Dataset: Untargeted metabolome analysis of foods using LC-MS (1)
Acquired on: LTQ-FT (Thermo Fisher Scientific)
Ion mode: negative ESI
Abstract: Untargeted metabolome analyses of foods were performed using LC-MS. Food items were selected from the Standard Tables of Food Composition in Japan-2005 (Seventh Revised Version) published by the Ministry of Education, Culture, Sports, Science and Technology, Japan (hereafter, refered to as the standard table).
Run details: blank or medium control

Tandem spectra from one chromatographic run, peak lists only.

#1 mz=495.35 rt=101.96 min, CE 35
223.50:4 226.85:7 240.69:6 243.12:6 341.07:6 359.66:4 369.25:9 393.33:5 394.45:6 407.48:9 409.95:6 431.08:77 433.33:21 435.52:5 437.42:10 449.59:5 451.29:25 451.93:13 453.61:6 457.23:26 458.16:17 459.27:47 465.75:4 476.68:18 477.41:100 478.49:30 479.32:25 480.20:4

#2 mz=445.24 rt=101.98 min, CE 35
146.26:28 237.13:15 238.29:14 239.29:13 244.99:14 292.97:14 309.33:14 325.25:16 339.32:57 340.35:14 353.28:100 355.29:32 356.31:27 367.32:16 381.03:61 383.20:31 385.29:21 388.34:45 389.39:91 399.41:23 400.42:16 401.40:80 407.33:75 408.48:40 409.46:77 426.19:32 427.32:43 445.35:13

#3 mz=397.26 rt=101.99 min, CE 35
152.68:3 187.21:1 204.99:1 259.18:1 301.11:2 309.32:2 311.11:2 312.54:2 323.34:3 325.35:76 327.31:3 329.57:1 334.44:2 335.44:21 337.23:4 339.35:36 342.77:5 343.40:100 351.40:6 353.19:31 354.07:1 355.43:2 356.04:2 361.27:10 370.30:2 377.28:3 379.29:22 380.07:3

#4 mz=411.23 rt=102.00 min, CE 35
200.95:4 223.15:6 241.30:4 263.44:4 264.12:5 265.25:2 266.11:2 279.27:3 281.41:24 297.40:2 309.51:2 321.25:3 326.34:2 337.42:3 339.35:100 341.48:3 347.29:5 349.62:12 351.31:5 357.36:51 365.93:8 367.29:19 367.93:3 375.22:16 390.35:6 392.25:77 393.39:86 395.40:2

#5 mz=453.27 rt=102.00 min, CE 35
155.07:3 200.60:3 407.15:3 408.40:100 410.28:6 419.12:5 437.01:3 439.31:2

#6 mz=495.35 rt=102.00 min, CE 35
240.97:3 243.05:9 291.33:5 353.16:6 353.78:5 369.46:4 407.39:4 431.06:69 431.73:5 432.54:5 433.66:8 434.40:3 435.43:15 437.35:12 440.21:4 441.24:5 449.33:12 450.45:11 451.63:16 456.68:5 457.40:24 458.20:27 459.31:27 477.34:100 478.64:32 479.34:33 480.10:12 493.43:4

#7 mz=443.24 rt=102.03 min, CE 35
178.88:5 224.98:10 239.49:9 243.12:5 253.20:8 259.12:10 277.27:10 283.37:6 293.01:11 313.22:7 335.48:15 337.40:16 339.15:18 353.34:100 355.20:11 361.24:8 371.42:6 383.30:5 387.51:86 388.59:11 389.38:25 392.28:6 398.53:16 399.40:17 407.40:65 415.50:5 424.77:8 425.44:35

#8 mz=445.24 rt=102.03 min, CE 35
179.93:20 229.34:28 271.37:17 277.24:17 279.45:24 294.99:21 303.08:17 303.69:17 335.44:60 336.84:20 337.44:32 353.42:68 354.16:20 355.34:44 381.14:100 385.34:49 387.91:39 388.58:60 389.47:43 390.28:27 400.32:18 401.47:73 407.39:71 408.37:37 409.34:71 417.30:26 426.35:75 427.35:39

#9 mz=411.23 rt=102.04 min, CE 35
171.01:2 243.34:5 263.57:3 281.34:7 299.54:2 309.32:3 313.03:2 321.50:2 323.04:4 339.30:100 341.44:11 343.34:6 348.28:4 349.54:12 351.15:3 357.32:32 365.02:5 366.90:5 367.58:22 368.67:4 375.13:14 384.49:2 390.37:4 391.09:5 392.38:69 393.36:62 395.10:5 411.04:2

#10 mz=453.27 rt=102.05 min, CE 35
200.94:6 391.47:2 407.33:77 408.35:100 435.21:9 436.24:4 439.34:2

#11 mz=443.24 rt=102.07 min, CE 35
237.25:8 253.15:14 269.18:16 271.40:10 277.30:13 279.39:9 311.22:9 335.37:30 337.16:15 339.31:15 352.72:10 353.40:61 355.45:19 357.38:13 371.47:10 380.31:8 381.44:10 387.40:84 388.76:17 389.55:11 398.40:14 399.44:45 407.38:100 410.09:9 414.51:7 415.54:15 424.34:21 425.36:55

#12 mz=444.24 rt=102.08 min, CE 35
188.15:7 260.47:8 277.28:6 278.29:15 304.59:8 335.22:20 338.46:10 339.39:9 353.29:57 354.50:24 355.47:20 371.45:9 373.17:8 374.73:7 375.95:7 379.61:7 383.33:32 385.45:12 387.46:100 388.44:33 389.32:36 392.07:14 399.18:16 400.16:17 407.38:76 408.28:29 415.55:8 425.47:70

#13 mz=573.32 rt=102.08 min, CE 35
519.47:100 529.21:2 535.55:1 537.35:2 555.55:2

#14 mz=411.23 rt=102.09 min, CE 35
208.81:4 223.42:3 231.94:2 263.39:4 281.25:16 297.11:3 299.10:8 301.01:2 315.20:2 321.50:6 323.16:3 339.35:100 349.45:21 351.35:3 353.28:5 357.22:40 359.28:4 362.16:3 365.53:5 366.50:4 367.38:16 369.10:3 390.38:6 391.36:11 392.38:48 393.42:55 395.25:5 396.30:3

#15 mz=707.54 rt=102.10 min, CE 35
253.47:2 299.37:100 317.00:2 349.51:4 359.36:3 405.16:3 434.72:3 441.34:3 523.47:3 548.82:2 565.88:4 601.59:7 617.52:8 633.26:3 643.33:4 645.62:2 647.79:4 649.63:6 651.58:6 653.53:29 661.35:4 663.34:15 664.04:3 670.11:4 671.17:23 671.80:8 678.73:3 689.46:17

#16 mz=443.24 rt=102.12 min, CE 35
157.11:8 178.94:12 185.24:8 186.94:8 241.23:11 253.37:7 259.17:17 271.41:10 277.33:29 292.95:8 335.05:23 337.29:40 339.23:25 353.21:67 355.33:35 357.33:8 371.51:15 374.65:10 381.04:11 387.48:93 389.41:40 397.25:13 398.08:10 399.30:33 405.67:7 407.32:100 424.39:19 425.24:47

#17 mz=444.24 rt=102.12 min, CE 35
179.02:5 214.50:6 259.07:6 311.45:5 312.07:7 353.07:25 354.37:57 356.50:9 357.31:9 364.50:9 371.25:5 372.47:12 376.26:8 378.53:5 381.55:13 382.39:7 384.46:11 385.51:17 387.38:100 388.47:28 389.42:34 392.44:6 400.26:15 407.35:48 408.35:36 425.12:16 426.23:13 427.39:5

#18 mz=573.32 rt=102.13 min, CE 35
519.43:100 529.20:1 537.36:2 555.53:3

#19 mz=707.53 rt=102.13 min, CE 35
297.12:3 299.25:100 339.08:2 385.24:4 389.36:2 407.73:3 459.32:2 483.52:2 491.33:2 535.51:2 547.24:3 559.37:3 581.71:4 596.36:3 609.57:2 614.67:3 632.81:2 635.82:3 644.96:18 646.94:3 647.76:5 649.87:4 651.60:4 653.33:24 663.13:7 669.26:4 671.23:27 689.65:15

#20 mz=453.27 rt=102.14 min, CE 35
200.89:5 391.51:1 392.32:1 407.35:77 408.35:100 409.61:2 419.27:1 434.41:1 435.18:8 436.12:5 439.32:1

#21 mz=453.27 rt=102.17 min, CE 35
407.31:100 435.13:4

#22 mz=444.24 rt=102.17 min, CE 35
174.22:10 177.97:6 235.20:11 236.07:8 237.28:6 255.19:8 335.21:10 336.82:10 339.38:10 353.27:15 354.34:25 355.40:30 356.38:9 371.10:8 375.53:7 382.47:19 385.20:14 386.24:19 387.44:100 388.39:21 389.24:29 399.50:16 400.28:11 407.42:69 408.43:51 415.42:6 425.46:55 426.41:15

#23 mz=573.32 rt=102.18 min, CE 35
519.44:100 535.16:1 537.26:1

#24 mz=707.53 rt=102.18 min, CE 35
225.22:3 259.30:3 283.16:2 297.44:3 299.32:100 347.09:3 351.63:2 359.54:5 435.50:4 440.46:2 479.59:3 591.27:2 604.70:2 617.83:2 620.10:2 645.82:3 647.24:4 649.50:3 653.37:43 661.41:2 662.63:2 663.60:2 669.28:6 671.29:20 679.31:3 689.00:8 689.82:16 690.44:2

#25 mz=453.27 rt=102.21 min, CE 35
407.31:100 435.22:6

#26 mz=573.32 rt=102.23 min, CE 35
321.28:1 373.17:1 405.50:1 461.51:2 473.29:1 519.47:100 520.46:97 521.45:56 529.44:1 530.90:5 531.80:1 536.55:1 537.52:2 539.32:8 556.86:4 557.80:2

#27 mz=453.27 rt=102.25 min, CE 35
407.35:100 435.11:5

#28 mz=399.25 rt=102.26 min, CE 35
142.99:3 149.16:4 152.97:3 173.09:3 212.99:3 217.07:5 253.12:8 305.15:7 309.97:3 313.36:12 325.29:100 327.36:30 331.19:4 335.37:8 337.48:22 339.21:33 341.40:8 343.39:70 345.52:23 352.56:7 353.24:9 355.16:32 355.80:15 356.81:3 363.08:18 380.29:7 381.24:80 383.49:4

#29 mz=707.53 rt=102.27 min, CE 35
253.22:7 299.29:100 300.25:40 312.25:7 351.99:4 359.42:4 409.43:3 416.51:6 439.68:3 455.22:5 484.23:5 497.70:3 570.40:5 578.14:3 583.29:9 602.49:5 622.88:4 650.54:8 654.46:47 661.90:10 662.60:6 663.64:11 664.60:11 672.05:6 672.76:4 689.85:15 690.71:25 691.49:4

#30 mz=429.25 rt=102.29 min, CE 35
161.28:5 175.96:7 179.09:11 201.17:5 225.16:5 227.22:6 263.44:8 281.27:4 297.74:4 307.28:4 318.25:4 321.21:10 323.49:5 325.24:13 339.36:71 341.37:100 342.76:6 343.50:7 357.37:16 368.24:3 369.41:8 371.27:9 381.60:3 393.36:11 410.53:5 411.32:40 413.51:9 414.56:4

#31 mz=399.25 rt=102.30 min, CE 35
149.04:2 170.38:3 199.07:3 227.33:4 236.83:3 243.09:3 247.09:3 311.44:2 313.49:5 325.44:91 327.45:26 331.13:10 336.84:14 337.49:12 339.36:41 341.22:5 343.27:100 345.41:28 352.61:14 353.33:9 355.22:29 363.24:17 365.39:4 369.14:2 370.32:4 371.50:3 380.31:3 381.25:50

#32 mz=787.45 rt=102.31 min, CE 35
441.26:5 442.20:1 454.29:10 455.28:10 456.26:100 457.29:35 673.53:1 715.46:1 748.70:3 749.56:9 750.58:11 751.56:13 769.47:3

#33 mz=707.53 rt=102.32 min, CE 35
258.88:3 299.34:100 300.47:16 354.21:3 358.33:3 360.39:3 407.11:5 451.34:3 453.14:3 466.39:4 497.36:2 603.56:5 632.07:3 636.21:3 645.77:2 647.01:3 649.34:7 650.60:6 654.52:25 664.02:12 664.67:10 669.64:5 672.13:5 678.33:2 689.73:17 690.67:4 691.61:2 693.71:5

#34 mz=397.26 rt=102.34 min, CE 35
181.15:2 251.15:2 309.24:1 325.33:100 329.58:1 335.49:3 337.28:5 339.36:18 343.43:73 351.39:9 352.38:1 353.47:13 361.27:2 369.36:2 379.36:23

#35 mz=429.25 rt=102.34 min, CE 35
160.98:4 175.91:5 178.89:6 211.29:6 245.33:7 263.28:8 296.33:6 321.34:14 323.14:5 325.22:13 327.31:10 339.28:83 341.39:100 343.18:22 349.25:7 355.17:5 357.28:14 361.41:8 369.20:9 371.21:9 373.82:4 383.54:6 385.31:19 387.16:14 393.31:24 395.49:6 411.10:74 414.21:5

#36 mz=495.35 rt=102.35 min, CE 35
169.94:4 194.98:4 241.02:6 242.85:14 281.05:8 297.38:5 305.90:5 363.47:4 369.47:9 415.25:9 422.49:5 431.17:67 432.61:4 433.67:21 435.48:6 449.50:6 450.63:7 451.44:33 453.34:9 457.44:35 458.20:7 459.19:15 476.32:15 477.49:100 478.78:41 479.83:11 480.45:15 495.27:19

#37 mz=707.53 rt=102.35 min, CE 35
299.34:100 300.38:44 323.32:4 331.44:5 332.25:4 360.28:4 407.61:4 455.36:3 479.97:5 505.49:3 506.46:5 531.53:5 537.53:4 563.61:6 578.72:3 645.98:7 647.94:7 648.84:6 650.78:6 654.26:23 654.91:6 662.02:7 663.61:9 664.43:4 671.65:9 672.40:8 689.83:19 690.64:11

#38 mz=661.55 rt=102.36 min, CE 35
299.31:49 334.02:12 336.80:21 339.54:11 374.85:14 401.20:11 402.29:18 408.03:16 413.32:15 421.70:11 512.32:13 513.31:25 514.11:15 593.55:40 599.89:12 605.31:29 607.10:31 615.36:29 616.13:13 616.87:18 617.79:25 618.80:13 623.59:14 625.32:100 626.38:30 643.23:49 644.06:32 645.39:13

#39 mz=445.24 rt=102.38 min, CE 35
209.10:10 241.44:10 243.04:9 244.21:10 276.84:14 285.45:9 297.29:10 311.10:26 327.47:14 329.23:11 335.18:9 353.52:11 354.51:32 355.33:34 369.07:21 381.12:64 384.49:12 388.42:66 389.58:25 398.17:18 400.68:44 401.45:65 407.68:100 408.47:35 409.36:34 417.22:15 426.17:17 427.16:48

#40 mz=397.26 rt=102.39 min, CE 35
128.32:3 199.42:2 251.24:1 266.97:2 271.15:1 277.20:2 291.37:2 301.37:1 312.22:1 317.21:4 325.27:100 327.22:3 335.42:11 337.49:4 339.21:11 343.31:59 351.24:10 352.84:2 353.48:4 361.08:2 367.46:2 379.33:19

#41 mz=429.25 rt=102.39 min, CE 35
142.62:4 162.02:3 179.03:11 207.28:3 239.28:4 263.35:3 281.35:3 285.18:5 321.27:5 323.46:5 325.50:14 339.42:100 341.40:69 343.26:3 357.24:20 361.26:3 367.35:4 368.43:4 369.53:4 371.51:3 373.24:4 385.30:17 393.20:12 396.41:5 401.48:9 410.62:10 411.39:70 412.26:5

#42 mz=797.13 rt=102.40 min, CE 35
225.10:1 238.98:1 266.99:2 282.87:4 297.05:3 299.12:19 357.08:5 373.12:12 422.30:3 435.36:1 446.96:3 466.40:5 479.31:2 497.45:2 681.41:1 728.38:2 744.41:2 748.37:3 750.45:100 751.58:2 752.82:1 759.45:2 760.21:1

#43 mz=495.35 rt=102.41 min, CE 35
243.05:8 339.28:6 367.36:3 381.30:5 411.38:6 423.18:12 431.19:75 433.71:17 435.43:16 437.36:9 441.22:6 449.39:12 450.61:20 451.59:15 454.50:4 457.17:26 458.24:5 459.35:24 465.76:3 472.40:6 476.66:19 477.39:100 478.33:29 479.43:13 480.31:10 493.14:3 494.98:7 495.63:4

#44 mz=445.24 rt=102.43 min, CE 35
212.94:20 224.19:22 246.86:15 254.41:30 271.34:22 294.95:19 322.23:14 335.60:22 337.31:60 339.00:25 353.37:38 354.37:28 355.22:48 381.03:36 387.66:21 388.35:54 389.31:57 390.35:15 390.95:16 391.59:16 401.30:90 407.45:45 408.59:57 409.48:100 418.45:20 425.91:22 427.34:28 430.57:15

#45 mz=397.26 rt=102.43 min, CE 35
191.11:2 246.23:1 283.12:2 291.43:2 309.09:2 316.28:2 317.51:2 325.36:100 329.44:4 335.45:4 337.27:6 339.18:25 343.31:56 350.89:13 351.58:2 352.76:2 353.40:20 355.05:5 361.18:2 367.35:2 378.74:7 379.39:23 392.61:1 395.03:1

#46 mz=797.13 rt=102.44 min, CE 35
223.22:3 224.91:4 238.89:3 281.16:1 282.99:4 296.97:3 299.14:14 301.44:1 357.07:11 373.07:10 437.60:1 446.74:5 466.17:4 497.37:2 520.46:1 728.52:3 750.47:100 751.52:3 758.74:2 760.62:2

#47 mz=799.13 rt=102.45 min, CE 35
222.87:9 225.13:19 239.08:11 267.13:20 282.96:18 299.19:100 300.08:30 301.02:17 356.68:11 357.29:16 358.47:9 359.09:17 373.07:49 373.99:18 375.08:22 432.02:9 446.77:30 454.39:34 468.18:41 469.37:7 528.57:8 728.59:7 751.08:9 752.61:68 762.61:18 764.49:7 780.16:16 781.60:6

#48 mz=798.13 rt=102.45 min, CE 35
222.98:9 225.05:10 239.06:6 281.31:6 282.99:23 297.32:4 298.44:7 299.14:65 300.13:23 357.03:29 373.03:34 374.17:13 447.04:19 448.02:5 449.94:4 466.79:4 468.26:7 520.53:4 555.54:8 593.59:6 729.71:5 737.91:9 750.85:21 751.66:100 759.22:6 761.31:5 770.72:4 779.19:6

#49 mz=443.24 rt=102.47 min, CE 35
209.08:7 212.99:7 240.97:9 243.04:11 253.17:11 257.44:9 259.25:18 273.18:10 292.93:9 295.37:8 321.11:14 335.22:22 337.21:15 353.32:48 355.05:18 371.71:8 383.13:19 387.43:100 389.44:19 396.51:7 397.36:9 398.71:17 399.55:23 400.65:8 407.37:87 412.56:7 424.49:26 425.36:40

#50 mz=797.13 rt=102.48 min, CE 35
223.21:2 225.11:4 239.09:5 267.14:4 280.96:1 283.05:7 297.17:3 299.07:31 357.14:17 373.11:14 422.48:2 446.83:6 465.31:1 466.31:2 627.46:2 670.39:2 708.44:2 709.08:1 728.47:4 734.86:1 743.46:1 750.52:100 751.42:2 760.75:1 779.42:1 781.05:1

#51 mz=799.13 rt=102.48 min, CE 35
224.00:6 225.09:16 226.07:7 239.12:8 283.10:21 299.08:100 300.00:38 301.08:20 313.13:5 357.12:39 358.31:20 359.17:13 373.03:27 374.12:10 375.12:11 381.63:5 446.83:8 447.84:6 448.88:6 454.25:16 468.32:15 751.37:10 752.50:78 753.94:13 754.93:12 755.73:11 762.50:12 781.66:9
